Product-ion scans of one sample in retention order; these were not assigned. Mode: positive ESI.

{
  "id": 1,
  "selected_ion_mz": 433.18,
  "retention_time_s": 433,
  "peak_mz": [109.065, 119.086, 157.102, 159.117, 313.144, 323.129, 323.164, 327.158, 341.176, 351.197, 355.155, 369.169, 369.207, 371.186, 373.165, 383.149, 387.181, 397.163, 397.204, 401.161, 415.168, 415.213],
  "rel": [65, 62, 58, 58, 75, 60, 68, 60, 62, 58, 82, 83, 62, 59, 84, 61, 86, 61, 71, 89, 100, 78]
}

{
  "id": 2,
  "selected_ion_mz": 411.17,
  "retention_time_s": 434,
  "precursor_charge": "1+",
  "peak_mz": [109.065, 161.097, 185.097, 213.092, 213.128, 227.108, 231.102, 241.123, 255.138, 259.132, 273.113, 273.145, 301.145, 315.158, 319.118, 333.133, 347.150, 361.166, 375.182, 379.134, 393.195, 411.167],
  "rel": [20, 23, 27, 20, 23, 23, 22, 22, 20, 26, 29, 25, 28, 27, 21, 23, 20, 27, 20, 25, 20, 100]
}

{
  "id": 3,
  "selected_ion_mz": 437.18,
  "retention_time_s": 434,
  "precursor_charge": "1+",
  "peak_mz": [199.112, 215.107, 239.107, 243.139, 253.124, 257.117, 271.133, 281.153, 285.112, 285.148, 299.128, 313.143, 317.139, 327.123, 341.138, 341.177, 359.148, 387.144, 405.153, 419.170, 419.211, 437.185],
  "rel": [10, 11, 11, 10, 12, 9, 11, 10, 11, 10, 11, 13, 10, 10, 13, 10, 13, 11, 14, 10, 10, 100]
}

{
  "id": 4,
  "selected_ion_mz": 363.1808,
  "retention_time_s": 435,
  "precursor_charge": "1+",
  "peak_mz": [157.101, 171.118, 173.096, 197.097, 215.107, 225.128, 229.122, 239.143, 243.138, 257.116, 257.154, 267.139, 271.133, 271.169, 285.149, 299.164, 303.159, 317.175, 327.159, 345.135, 345.171, 363.181],
  "rel": [25, 21, 25, 23, 24, 26, 31, 28, 27, 24, 35, 23, 25, 31, 35, 53, 28, 44, 34, 23, 61, 100]
}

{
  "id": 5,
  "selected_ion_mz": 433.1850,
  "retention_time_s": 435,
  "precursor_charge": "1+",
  "peak_mz": [107.086, 109.065, 119.086, 121.102, 131.086, 133.101, 135.081, 211.112, 215.108, 225.128, 279.139, 283.133, 297.148, 325.144, 339.160, 357.171, 371.186, 375.145, 385.165, 399.180, 403.134, 417.193],
  "rel": [46, 41, 46, 40, 40, 47, 54, 42, 41, 43, 42, 49, 57, 43, 56, 71, 62, 41, 53, 70, 66, 100]
}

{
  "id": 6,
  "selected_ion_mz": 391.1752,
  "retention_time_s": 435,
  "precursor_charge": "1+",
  "peak_mz": [149.024, 157.101, 167.035, 171.117, 211.113, 225.129, 253.123, 267.138, 271.133, 285.149, 299.129, 299.165, 313.143, 313.180, 327.159, 327.197, 331.154, 345.171, 359.149, 373.165, 373.206, 391.174],
  "rel": [100, 9, 11, 9, 11, 10, 8, 12, 8, 9, 9, 9, 15, 8, 11, 8, 12, 12, 10, 16, 10, 76]
}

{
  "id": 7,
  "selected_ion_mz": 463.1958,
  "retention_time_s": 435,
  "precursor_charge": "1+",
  "peak_mz": [95.086, 107.086, 109.102, 119.086, 121.101, 123.081, 135.081, 145.101, 201.092, 211.111, 253.122, 255.139, 265.122, 297.149, 325.144, 339.159, 353.138, 385.165, 399.179, 427.216, 447.348, 463.198],
  "rel": [8, 8, 8, 8, 9, 8, 9, 8, 8, 10, 9, 10, 9, 10, 9, 13, 11, 8, 9, 8, 9, 100]
}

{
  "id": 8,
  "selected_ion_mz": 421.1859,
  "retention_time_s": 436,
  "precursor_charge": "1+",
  "peak_mz": [107.086, 119.086, 199.112, 227.108, 255.102, 255.139, 269.154, 283.133, 283.170, 297.148, 301.143, 311.164, 325.143, 329.139, 329.176, 343.155, 357.170, 375.180, 389.162, 403.171, 403.215, 421.187],
  "rel": [12, 14, 13, 11, 12, 15, 12, 15, 13, 15, 11, 11, 14, 12, 12, 24, 12, 12, 13, 23, 15, 100]
}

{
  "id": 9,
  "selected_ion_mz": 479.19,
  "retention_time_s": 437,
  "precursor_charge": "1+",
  "peak_mz": [107.086, 109.065, 119.086, 121.101, 123.081, 145.101, 149.096, 157.102, 159.117, 161.097, 171.117, 173.097, 201.091, 229.124, 295.133, 313.143, 327.124, 355.154, 383.189, 419.168, 447.347, 479.196],
  "rel": [10, 10, 10, 7, 9, 8, 7, 7, 7, 8, 9, 4, 4, 4, 7, 6, 7, 8, 6, 8, 9, 100]
}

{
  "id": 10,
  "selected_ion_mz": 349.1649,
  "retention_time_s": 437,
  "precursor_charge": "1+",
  "peak_mz": [145.101, 157.102, 159.117, 171.117, 183.117, 187.113, 211.113, 215.107, 225.128, 229.122, 243.138, 257.155, 271.133, 285.149, 289.144, 303.159, 313.143, 313.180, 317.138, 331.154, 331.191, 349.165],
  "rel": [20, 20, 18, 24, 20, 20, 19, 21, 21, 31, 35, 27, 33, 33, 30, 41, 23, 18, 26, 49, 25, 100]
}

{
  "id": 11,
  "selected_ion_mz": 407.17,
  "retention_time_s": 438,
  "peak_mz": [107.086, 183.117, 225.127, 227.107, 241.123, 269.117, 269.155, 283.133, 283.164, 287.127, 297.148, 301.144, 311.127, 311.164, 315.123, 315.159, 329.138, 361.164, 375.144, 389.152, 389.202, 407.169],
  "rel": [9, 10, 10, 12, 9, 12, 9, 11, 11, 10, 10, 9, 11, 11, 10, 12, 13, 11, 14, 11, 11, 100]
}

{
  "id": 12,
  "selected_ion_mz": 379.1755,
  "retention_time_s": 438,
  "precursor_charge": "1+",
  "peak_mz": [119.086, 171.117, 185.133, 187.112, 213.128, 227.107, 227.143, 241.122, 255.139, 259.133, 273.148, 283.132, 287.128, 301.143, 301.180, 315.159, 319.155, 333.170, 343.154, 347.150, 361.165, 379.175],
  "rel": [19, 25, 23, 20, 24, 26, 21, 30, 32, 29, 36, 29, 24, 45, 20, 34, 33, 29, 19, 24, 48, 100]
}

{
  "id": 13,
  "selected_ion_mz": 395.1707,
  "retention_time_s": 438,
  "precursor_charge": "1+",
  "peak_mz": [157.101, 197.096, 199.113, 215.108, 229.122, 243.138, 257.118, 271.133, 275.128, 285.112, 285.148, 289.144, 299.127, 299.164, 303.122, 317.139, 317.175, 331.154, 345.134, 363.142, 377.158, 395.173],
  "rel": [20, 20, 20, 26, 30, 25, 31, 25, 23, 21, 23, 26, 21, 22, 23, 33, 26, 28, 23, 24, 36, 100]
}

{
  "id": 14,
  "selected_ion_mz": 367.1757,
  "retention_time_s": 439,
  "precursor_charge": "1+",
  "peak_mz": [119.086, 133.101, 159.117, 171.117, 173.096, 187.112, 201.090, 215.108, 229.122, 243.137, 247.132, 257.118, 271.133, 275.128, 289.143, 303.159, 307.154, 317.139, 321.170, 331.154, 335.149, 349.165],
  "rel": [42, 44, 44, 50, 47, 56, 50, 64, 81, 60, 45, 42, 65, 60, 100, 64, 61, 72, 48, 67, 55, 69]
}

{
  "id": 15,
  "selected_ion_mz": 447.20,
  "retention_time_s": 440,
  "peak_mz": [93.070, 119.086, 131.086, 133.102, 151.076, 157.101, 159.081, 173.096, 215.107, 281.153, 295.169, 309.148, 323.164, 337.178, 341.175, 369.170, 383.184, 387.184, 415.134, 429.143, 429.188, 429.235],
  "rel": [65, 49, 32, 33, 33, 53, 55, 32, 56, 54, 47, 57, 61, 36, 46, 57, 47, 43, 49, 38, 100, 55]
}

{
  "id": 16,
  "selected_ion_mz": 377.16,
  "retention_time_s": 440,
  "peak_mz": [171.117, 211.112, 225.129, 229.123, 239.108, 243.139, 257.153, 271.133, 271.168, 285.148, 289.143, 299.127, 299.164, 313.143, 313.180, 317.139, 331.154, 341.176, 345.134, 359.149, 359.186, 377.159],
  "rel": [12, 12, 12, 14, 11, 11, 11, 15, 12, 15, 11, 14, 16, 11, 17, 16, 14, 11, 14, 18, 22, 100]
}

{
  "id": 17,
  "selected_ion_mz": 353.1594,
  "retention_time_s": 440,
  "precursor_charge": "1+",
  "peak_mz": [159.081, 171.117, 173.097, 187.112, 191.107, 205.123, 215.107, 229.123, 233.117, 243.101, 247.133, 261.112, 275.129, 289.144, 289.175, 293.138, 303.122, 317.175, 321.133, 335.149, 335.184, 353.159],
  "rel": [9, 8, 12, 13, 9, 10, 13, 11, 13, 10, 10, 12, 14, 9, 9, 12, 10, 11, 12, 12, 9, 100]
}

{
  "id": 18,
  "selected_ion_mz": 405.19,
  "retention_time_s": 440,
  "peak_mz": [107.086, 119.086, 157.101, 187.112, 211.112, 225.128, 267.138, 281.154, 295.133, 295.169, 299.164, 309.150, 313.143, 327.159, 341.175, 345.171, 355.154, 359.186, 369.170, 373.128, 387.181, 405.192],
  "rel": [11, 13, 11, 11, 13, 12, 18, 17, 13, 11, 18, 12, 15, 18, 19, 16, 11, 16, 13, 14, 24, 100]
}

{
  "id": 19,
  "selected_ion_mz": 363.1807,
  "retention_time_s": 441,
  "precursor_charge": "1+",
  "peak_mz": [157.101, 171.117, 173.097, 197.132, 201.128, 225.128, 229.122, 239.144, 243.139, 257.154, 267.138, 271.133, 271.168, 285.149, 299.164, 303.123, 303.160, 317.175, 327.159, 331.117, 345.171, 363.181],
  "rel": [30, 29, 27, 29, 24, 27, 25, 30, 27, 34, 25, 29, 35, 39, 56, 26, 35, 52, 37, 27, 72, 100]
}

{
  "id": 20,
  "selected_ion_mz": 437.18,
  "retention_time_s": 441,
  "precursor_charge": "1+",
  "peak_mz": [119.086, 133.101, 161.096, 185.097, 215.107, 271.133, 281.117, 285.113, 285.149, 299.128, 313.143, 327.122, 341.139, 341.176, 345.134, 355.192, 359.150, 387.144, 401.158, 405.155, 419.170, 437.184],
  "rel": [7, 7, 8, 7, 9, 8, 9, 8, 7, 11, 8, 8, 11, 8, 8, 7, 10, 9, 7, 11, 9, 100]
}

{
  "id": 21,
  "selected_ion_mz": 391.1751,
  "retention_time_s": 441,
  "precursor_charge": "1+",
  "peak_mz": [149.024, 157.101, 167.034, 197.133, 211.149, 225.128, 239.108, 243.138, 253.124, 271.133, 285.149, 295.132, 299.128, 313.144, 327.159, 331.154, 345.170, 355.154, 359.149, 373.162, 373.202, 391.174],
  "rel": [100, 8, 11, 8, 9, 10, 9, 10, 9, 9, 10, 8, 9, 14, 11, 10, 10, 7, 9, 14, 8, 76]
}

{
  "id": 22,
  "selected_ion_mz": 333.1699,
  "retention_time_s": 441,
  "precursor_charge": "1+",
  "peak_mz": [107.086, 157.101, 159.118, 171.117, 183.117, 185.133, 187.112, 199.112, 213.128, 227.144, 241.124, 241.159, 245.154, 255.137, 269.154, 271.170, 273.116, 273.146, 287.164, 297.149, 315.160, 333.170],
  "rel": [21, 22, 17, 22, 19, 22, 20, 21, 22, 24, 17, 20, 22, 23, 43, 19, 24, 25, 51, 23, 65, 100]
}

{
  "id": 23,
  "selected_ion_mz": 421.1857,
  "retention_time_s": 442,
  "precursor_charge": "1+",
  "peak_mz": [145.102, 157.101, 211.112, 237.129, 241.123, 255.138, 265.123, 283.133, 283.169, 297.148, 301.144, 311.127, 315.159, 325.144, 329.139, 343.155, 357.170, 371.149, 375.180, 389.163, 403.173, 421.186],
  "rel": [11, 11, 12, 11, 13, 13, 10, 14, 11, 17, 11, 11, 11, 15, 12, 23, 17, 12, 13, 16, 18, 100]
}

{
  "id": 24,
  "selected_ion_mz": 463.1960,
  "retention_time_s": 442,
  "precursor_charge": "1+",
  "peak_mz": [95.086, 107.086, 121.101, 123.081, 159.117, 173.097, 187.112, 199.112, 201.091, 255.138, 279.138, 297.148, 311.127, 325.144, 339.160, 353.176, 367.154, 385.166, 431.169, 445.177, 447.347, 463.198],
  "rel": [9, 10, 9, 10, 9, 9, 9, 13, 9, 9, 9, 13, 9, 10, 11, 8, 10, 11, 12, 17, 11, 100]
}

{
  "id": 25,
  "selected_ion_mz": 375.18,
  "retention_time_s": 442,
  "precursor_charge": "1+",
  "peak_mz": [183.117, 195.117, 213.128, 223.148, 227.108, 241.122, 255.137, 269.117, 269.154, 279.137, 283.133, 283.170, 297.112, 297.148, 301.143, 311.164, 315.159, 329.138, 329.175, 339.160, 357.170, 375.179],
  "rel": [4, 4, 5, 4, 4, 5, 6, 5, 7, 4, 4, 4, 4, 8, 4, 7, 6, 4, 9, 4, 11, 100]
}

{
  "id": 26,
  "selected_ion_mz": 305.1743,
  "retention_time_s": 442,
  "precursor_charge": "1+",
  "peak_mz": [145.101, 157.101, 159.117, 161.096, 171.117, 173.096, 185.096, 185.133, 191.106, 195.102, 199.112, 203.107, 217.124, 227.143, 241.160, 245.117, 245.154, 259.133, 259.169, 287.128, 287.164, 305.175],
  "rel": [7, 10, 9, 7, 10, 100, 8, 8, 8, 8, 9, 7, 7, 13, 8, 10, 35, 10, 14, 10, 21, 36]
}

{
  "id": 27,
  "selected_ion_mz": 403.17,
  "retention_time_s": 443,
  "peak_mz": [119.086, 133.102, 155.086, 171.117, 241.123, 265.122, 279.138, 283.133, 297.149, 311.164, 325.144, 325.179, 339.159, 339.195, 343.155, 357.170, 357.208, 367.193, 371.148, 385.161, 385.204, 403.174],
  "rel": [5, 5, 5, 5, 5, 6, 5, 6, 7, 6, 7, 6, 7, 7, 6, 10, 6, 7, 5, 11, 7, 100]
}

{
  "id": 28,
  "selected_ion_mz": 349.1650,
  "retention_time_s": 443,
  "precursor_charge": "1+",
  "peak_mz": [157.101, 171.117, 173.097, 183.117, 187.112, 197.133, 201.127, 215.107, 225.128, 229.123, 243.138, 257.153, 271.133, 285.149, 285.184, 289.144, 303.159, 313.143, 317.140, 331.154, 331.192, 349.165],
  "rel": [23, 20, 19, 22, 21, 23, 21, 21, 24, 27, 39, 30, 33, 42, 21, 31, 45, 28, 23, 58, 29, 100]
}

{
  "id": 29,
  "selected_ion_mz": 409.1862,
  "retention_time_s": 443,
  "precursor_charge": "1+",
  "peak_mz": [157.101, 171.116, 197.096, 225.128, 229.123, 239.109, 243.138, 253.124, 257.117, 271.133, 285.149, 299.128, 303.158, 313.143, 317.138, 331.154, 345.171, 349.167, 359.150, 377.162, 391.173, 409.188],
  "rel": [33, 29, 30, 33, 31, 30, 36, 31, 31, 48, 39, 33, 30, 58, 34, 52, 42, 33, 32, 40, 48, 100]
}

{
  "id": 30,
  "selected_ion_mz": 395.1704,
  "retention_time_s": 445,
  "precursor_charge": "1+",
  "peak_mz": [187.112, 197.096, 215.109, 229.123, 243.102, 243.138, 257.118, 271.133, 275.129, 285.113, 289.144, 299.128, 299.164, 303.122, 317.139, 331.154, 331.192, 335.150, 345.134, 363.143, 377.200, 395.173],
  "rel": [19, 14, 15, 21, 15, 17, 22, 23, 15, 14, 18, 22, 16, 18, 31, 16, 14, 16, 17, 23, 16, 100]
}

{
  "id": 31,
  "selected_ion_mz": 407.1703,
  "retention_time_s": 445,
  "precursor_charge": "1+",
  "peak_mz": [159.117, 213.128, 227.107, 241.123, 255.138, 269.119, 283.133, 297.112, 297.148, 301.143, 311.163, 315.122, 325.180, 329.138, 329.176, 343.192, 347.150, 371.186, 375.141, 389.153, 389.202, 407.169],
  "rel": [9, 10, 9, 10, 12, 11, 9, 10, 8, 11, 9, 10, 9, 14, 14, 13, 12, 9, 13, 13, 16, 100]
}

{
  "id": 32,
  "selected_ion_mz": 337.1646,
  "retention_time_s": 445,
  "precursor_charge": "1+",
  "peak_mz": [145.101, 159.117, 161.096, 171.117, 175.113, 185.132, 199.112, 203.107, 213.128, 217.123, 231.138, 235.134, 245.117, 245.154, 259.133, 273.149, 277.144, 291.159, 301.144, 305.139, 319.154, 337.164],
  "rel": [28, 29, 30, 37, 27, 29, 28, 33, 30, 47, 48, 36, 30, 38, 48, 53, 35, 50, 35, 30, 67, 100]
}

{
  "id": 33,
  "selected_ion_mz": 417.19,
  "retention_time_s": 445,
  "peak_mz": [81.070, 107.086, 109.065, 121.064, 133.101, 145.101, 147.081, 173.096, 211.112, 237.128, 251.142, 279.138, 293.154, 311.165, 339.160, 353.173, 357.171, 371.185, 381.169, 381.208, 399.180, 417.192],
  "rel": [5, 9, 10, 9, 8, 10, 11, 10, 10, 10, 9, 9, 10, 13, 11, 10, 8, 10, 8, 8, 14, 100]
}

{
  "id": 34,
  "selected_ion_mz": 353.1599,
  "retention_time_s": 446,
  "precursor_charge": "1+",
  "peak_mz": [119.086, 145.101, 159.081, 173.096, 187.112, 191.107, 201.091, 205.123, 215.108, 219.102, 229.123, 233.117, 247.132, 257.119, 261.112, 275.128, 293.138, 303.122, 321.133, 335.149, 335.181, 353.161],
  "rel": [65, 49, 47, 89, 78, 51, 52, 90, 86, 69, 73, 89, 65, 58, 76, 77, 59, 47, 50, 58, 57, 100]
}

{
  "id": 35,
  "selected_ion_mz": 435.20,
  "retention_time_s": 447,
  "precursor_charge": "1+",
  "peak_mz": [157.101, 173.097, 185.097, 227.107, 241.123, 255.138, 269.117, 279.138, 283.134, 297.149, 311.164, 325.144, 329.175, 339.160, 357.171, 367.155, 371.186, 375.144, 375.182, 399.181, 403.131, 417.194],
  "rel": [50, 57, 46, 49, 47, 56, 49, 52, 67, 57, 76, 54, 47, 61, 100, 47, 73, 48, 53, 65, 77, 78]
}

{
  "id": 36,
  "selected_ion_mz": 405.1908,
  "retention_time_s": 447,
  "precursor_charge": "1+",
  "peak_mz": [107.086, 119.086, 157.102, 173.097, 187.112, 239.143, 243.102, 267.138, 281.154, 295.134, 295.170, 299.164, 309.148, 327.160, 341.176, 345.172, 359.187, 369.171, 373.126, 373.166, 387.181, 405.192],
  "rel": [14, 13, 16, 13, 13, 13, 13, 22, 18, 14, 13, 17, 13, 27, 19, 15, 21, 19, 14, 17, 37, 100]
}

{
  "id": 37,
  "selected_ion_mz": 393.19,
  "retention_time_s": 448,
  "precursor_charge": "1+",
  "peak_mz": [157.102, 171.117, 173.097, 199.112, 213.128, 227.108, 241.123, 255.138, 269.153, 273.148, 283.133, 287.165, 297.148, 301.144, 315.123, 315.159, 329.175, 333.170, 357.170, 361.124, 375.183, 393.191],
  "rel": [55, 55, 48, 49, 48, 52, 58, 67, 76, 52, 72, 68, 59, 66, 56, 89, 71, 62, 56, 66, 94, 100]
}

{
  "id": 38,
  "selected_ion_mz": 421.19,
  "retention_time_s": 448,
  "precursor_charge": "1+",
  "peak_mz": [157.101, 171.117, 183.117, 241.123, 255.138, 269.118, 269.155, 283.133, 297.148, 301.143, 311.128, 315.159, 325.144, 325.181, 343.155, 357.170, 361.164, 375.181, 385.204, 389.161, 403.170, 421.185],
  "rel": [10, 10, 9, 12, 11, 9, 11, 16, 13, 10, 10, 9, 9, 11, 15, 9, 11, 11, 11, 16, 14, 100]
}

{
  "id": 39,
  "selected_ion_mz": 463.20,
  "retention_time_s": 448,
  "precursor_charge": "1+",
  "peak_mz": [109.065, 119.086, 123.081, 159.117, 161.097, 185.096, 201.091, 213.128, 215.107, 241.123, 307.134, 321.149, 325.143, 339.159, 343.155, 353.139, 367.156, 385.166, 403.175, 445.183, 447.347, 463.206],
  "rel": [7, 8, 9, 4, 8, 7, 7, 7, 7, 7, 7, 6, 10, 6, 7, 8, 6, 12, 8, 9, 8, 100]
}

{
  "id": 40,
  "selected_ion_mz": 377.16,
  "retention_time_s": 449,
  "peak_mz": [157.102, 211.112, 225.128, 229.123, 239.143, 243.138, 253.123, 257.118, 271.135, 271.169, 285.148, 299.128, 299.165, 313.180, 317.139, 317.171, 331.190, 341.176, 345.134, 359.150, 359.186, 377.158],
  "rel": [12, 14, 12, 10, 11, 12, 10, 12, 15, 12, 10, 14, 17, 11, 11, 10, 11, 14, 10, 16, 21, 100]
}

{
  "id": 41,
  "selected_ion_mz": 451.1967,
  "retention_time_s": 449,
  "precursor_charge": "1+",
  "peak_mz": [109.065, 119.086, 121.101, 145.101, 173.096, 187.112, 225.127, 229.123, 243.101, 243.138, 267.137, 295.132, 299.128, 313.143, 327.159, 341.139, 345.170, 355.154, 373.166, 391.176, 401.161, 419.169],
  "rel": [98, 63, 75, 75, 60, 82, 76, 62, 73, 61, 64, 71, 69, 93, 62, 87, 71, 75, 96, 83, 72, 100]
}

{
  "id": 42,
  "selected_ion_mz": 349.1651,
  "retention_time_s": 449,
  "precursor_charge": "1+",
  "peak_mz": [157.101, 159.081, 159.117, 171.117, 173.096, 183.117, 197.132, 211.113, 215.108, 225.128, 229.122, 243.138, 257.155, 271.133, 285.149, 285.185, 289.144, 303.159, 313.180, 331.154, 331.191, 349.165],
  "rel": [29, 21, 21, 24, 26, 21, 24, 22, 27, 34, 32, 36, 32, 37, 42, 27, 32, 48, 26, 57, 38, 100]
}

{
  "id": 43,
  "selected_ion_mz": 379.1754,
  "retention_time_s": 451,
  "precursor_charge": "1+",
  "peak_mz": [119.086, 145.102, 199.112, 213.128, 227.107, 241.123, 255.139, 259.132, 269.120, 273.149, 287.127, 287.163, 297.149, 301.143, 315.159, 319.154, 329.138, 333.170, 343.155, 347.150, 361.165, 379.175],
  "rel": [25, 22, 23, 25, 24, 37, 30, 29, 22, 28, 24, 22, 22, 46, 32, 39, 26, 36, 23, 30, 47, 100]
}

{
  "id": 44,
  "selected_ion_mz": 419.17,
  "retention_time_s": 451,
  "peak_mz": [121.065, 171.117, 197.132, 211.112, 239.107, 239.144, 267.139, 281.118, 281.154, 295.132, 295.169, 327.160, 341.138, 341.176, 355.193, 373.163, 373.202, 383.186, 387.143, 401.156, 401.199, 419.168],
  "rel": [6, 7, 6, 6, 6, 6, 7, 6, 9, 7, 8, 8, 8, 9, 11, 7, 7, 8, 9, 8, 12, 100]
}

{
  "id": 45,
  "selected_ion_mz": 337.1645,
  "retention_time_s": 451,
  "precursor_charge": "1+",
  "peak_mz": [119.086, 133.101, 159.117, 171.118, 189.091, 199.112, 203.107, 213.128, 217.122, 231.102, 231.138, 241.123, 245.153, 259.134, 273.149, 277.144, 287.128, 291.160, 301.143, 319.154, 319.191, 337.164],
  "rel": [34, 33, 38, 53, 33, 40, 36, 47, 47, 40, 45, 35, 38, 48, 47, 32, 36, 52, 33, 71, 37, 100]
}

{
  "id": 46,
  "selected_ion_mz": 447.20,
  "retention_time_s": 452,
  "peak_mz": [81.070, 95.050, 107.086, 119.086, 135.080, 185.097, 187.112, 195.117, 215.108, 225.128, 239.107, 239.143, 267.139, 281.153, 309.147, 341.176, 355.191, 369.169, 383.224, 401.196, 415.177, 429.191],
  "rel": [38, 59, 76, 64, 60, 37, 38, 37, 37, 37, 72, 49, 37, 61, 38, 61, 56, 87, 58, 38, 86, 100]
}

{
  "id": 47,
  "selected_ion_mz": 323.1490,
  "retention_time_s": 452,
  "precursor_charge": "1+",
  "peak_mz": [93.070, 95.049, 109.065, 119.086, 127.076, 133.101, 145.101, 159.117, 161.096, 175.112, 199.112, 203.107, 217.123, 245.117, 245.154, 259.133, 259.169, 263.128, 265.143, 305.138, 305.175, 323.149],
  "rel": [18, 20, 27, 16, 24, 17, 19, 22, 18, 18, 19, 26, 23, 26, 20, 17, 18, 22, 40, 27, 26, 100]
}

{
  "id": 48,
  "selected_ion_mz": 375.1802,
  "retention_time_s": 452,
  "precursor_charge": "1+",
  "peak_mz": [145.101, 157.101, 171.118, 195.117, 197.133, 199.112, 209.134, 211.112, 227.107, 255.138, 269.154, 283.134, 283.169, 297.111, 297.148, 311.164, 315.159, 329.176, 339.160, 343.156, 357.170, 375.180],
  "rel": [10, 12, 14, 11, 10, 10, 14, 11, 13, 13, 12, 10, 11, 10, 24, 17, 14, 18, 16, 12, 33, 100]
}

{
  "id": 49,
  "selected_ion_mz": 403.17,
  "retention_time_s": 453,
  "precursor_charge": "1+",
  "peak_mz": [107.086, 119.085, 121.101, 133.101, 157.101, 161.096, 209.133, 223.149, 237.127, 251.143, 269.154, 279.137, 283.133, 297.185, 311.164, 325.144, 343.155, 357.169, 367.191, 385.160, 385.208, 403.174],
  "rel": [6, 7, 6, 7, 9, 7, 6, 7, 6, 6, 7, 6, 8, 6, 6, 6, 8, 7, 7, 12, 12, 100]
}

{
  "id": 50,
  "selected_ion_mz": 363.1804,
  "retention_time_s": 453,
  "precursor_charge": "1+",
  "peak_mz": [107.086, 157.101, 171.117, 197.133, 211.149, 225.127, 229.123, 239.143, 243.103, 243.138, 257.118, 257.154, 267.138, 271.169, 285.149, 299.164, 303.159, 317.175, 327.159, 331.155, 345.171, 363.181],
  "rel": [19, 25, 31, 21, 21, 20, 27, 30, 20, 31, 21, 37, 22, 35, 43, 43, 30, 41, 29, 23, 61, 100]
}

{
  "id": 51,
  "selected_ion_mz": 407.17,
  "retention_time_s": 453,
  "peak_mz": [173.097, 185.096, 213.128, 227.108, 241.123, 255.138, 269.120, 269.152, 283.134, 283.165, 287.128, 297.148, 301.143, 315.123, 329.138, 329.176, 343.192, 347.149, 375.144, 389.153, 389.203, 407.169],
  "rel": [9, 9, 10, 9, 9, 11, 10, 9, 10, 10, 11, 9, 10, 12, 15, 11, 12, 11, 14, 13, 14, 100]
}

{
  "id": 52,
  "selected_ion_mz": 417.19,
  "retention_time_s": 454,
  "peak_mz": [95.086, 107.086, 119.086, 123.081, 133.101, 145.101, 149.097, 159.117, 197.133, 211.112, 279.139, 293.153, 311.164, 325.180, 339.159, 353.176, 357.170, 371.185, 373.201, 385.165, 399.179, 417.192],
  "rel": [9, 12, 10, 9, 8, 8, 8, 8, 8, 8, 9, 10, 9, 8, 11, 11, 10, 13, 8, 12, 21, 100]
}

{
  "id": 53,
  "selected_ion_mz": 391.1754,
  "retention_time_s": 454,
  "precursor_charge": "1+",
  "peak_mz": [145.102, 149.024, 157.102, 167.034, 171.117, 173.096, 225.127, 239.108, 243.138, 253.122, 267.138, 271.135, 285.149, 313.143, 327.159, 331.155, 341.140, 345.170, 359.147, 373.162, 373.206, 391.174],
  "rel": [8, 100, 8, 12, 10, 8, 9, 8, 9, 10, 9, 9, 12, 13, 12, 11, 8, 8, 10, 16, 13, 71]
}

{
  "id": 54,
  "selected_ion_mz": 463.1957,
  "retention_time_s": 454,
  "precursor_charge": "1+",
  "peak_mz": [83.050, 95.049, 107.086, 109.065, 121.101, 123.081, 133.101, 135.080, 157.101, 159.117, 169.101, 173.096, 209.133, 213.128, 217.123, 229.122, 279.138, 311.128, 385.205, 399.219, 431.169, 445.185],
  "rel": [80, 75, 74, 78, 45, 71, 74, 72, 68, 94, 72, 89, 69, 72, 69, 69, 68, 68, 59, 83, 99, 100]
}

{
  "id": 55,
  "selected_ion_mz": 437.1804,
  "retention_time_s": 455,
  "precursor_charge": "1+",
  "peak_mz": [93.070, 135.081, 149.097, 157.103, 225.093, 239.109, 253.124, 257.119, 281.120, 285.114, 299.129, 313.146, 327.126, 341.141, 359.147, 373.205, 377.163, 387.147, 405.153, 419.173, 419.216, 437.182],
  "rel": [8, 8, 7, 7, 7, 9, 7, 7, 9, 7, 11, 8, 7, 8, 10, 8, 7, 9, 10, 8, 7, 100]
}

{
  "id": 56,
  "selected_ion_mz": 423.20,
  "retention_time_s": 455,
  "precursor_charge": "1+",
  "peak_mz": [107.085, 171.116, 173.096, 177.091, 187.111, 189.091, 215.106, 253.121, 257.116, 285.110, 285.147, 299.162, 303.157, 313.141, 327.157, 331.152, 345.131, 345.168, 359.184, 373.163, 391.133, 405.196],
  "rel": [62, 59, 77, 59, 62, 58, 57, 61, 56, 70, 89, 66, 71, 75, 70, 78, 56, 100, 87, 61, 74, 86]
}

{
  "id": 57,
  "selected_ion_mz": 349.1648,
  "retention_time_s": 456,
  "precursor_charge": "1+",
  "peak_mz": [171.117, 173.097, 183.117, 201.127, 211.112, 215.106, 215.143, 225.127, 229.122, 243.138, 257.154, 271.133, 285.148, 285.184, 289.144, 303.159, 313.143, 313.180, 317.139, 331.154, 331.191, 349.165],
  "rel": [24, 21, 24, 21, 22, 25, 20, 20, 31, 33, 27, 33, 35, 22, 26, 44, 20, 23, 22, 47, 34, 100]
}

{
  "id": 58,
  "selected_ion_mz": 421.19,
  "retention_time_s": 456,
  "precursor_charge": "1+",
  "peak_mz": [157.102, 173.097, 187.112, 225.128, 241.123, 255.138, 265.123, 269.154, 283.133, 297.148, 301.144, 311.127, 315.160, 325.143, 329.138, 329.176, 339.197, 343.155, 371.151, 389.160, 403.170, 421.186],
  "rel": [11, 11, 11, 10, 10, 17, 11, 11, 16, 12, 12, 10, 14, 11, 11, 11, 10, 17, 11, 11, 17, 100]
}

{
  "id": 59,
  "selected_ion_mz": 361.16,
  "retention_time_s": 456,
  "peak_mz": [109.065, 145.102, 157.102, 171.116, 173.097, 213.128, 227.144, 237.128, 241.123, 255.138, 269.154, 283.133, 283.168, 297.149, 297.185, 301.144, 315.159, 315.196, 325.180, 343.155, 343.192, 361.164],
  "rel": [9, 9, 10, 10, 9, 9, 9, 11, 12, 19, 17, 15, 10, 16, 10, 17, 24, 10, 11, 24, 14, 100]
}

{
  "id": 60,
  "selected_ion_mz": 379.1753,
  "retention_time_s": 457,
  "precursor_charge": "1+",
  "peak_mz": [171.117, 173.096, 185.132, 199.112, 213.127, 215.108, 227.108, 241.123, 255.139, 259.133, 273.148, 283.133, 287.128, 301.143, 315.159, 319.154, 329.139, 333.170, 343.154, 347.149, 361.165, 379.175],
  "rel": [21, 22, 22, 27, 24, 25, 28, 27, 31, 29, 34, 28, 20, 56, 33, 27, 23, 27, 31, 40, 44, 100]
}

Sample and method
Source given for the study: environmental samples
MS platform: Q Exactive
Sample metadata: method: C18 reverse phase, positive ESI, Q Exactive; extract: PPL solid-phase extraction, methanol elution; material: seawater dissolved organic matter; latitude and longitude as deposited: 34.85 N, 121.48 W
Title: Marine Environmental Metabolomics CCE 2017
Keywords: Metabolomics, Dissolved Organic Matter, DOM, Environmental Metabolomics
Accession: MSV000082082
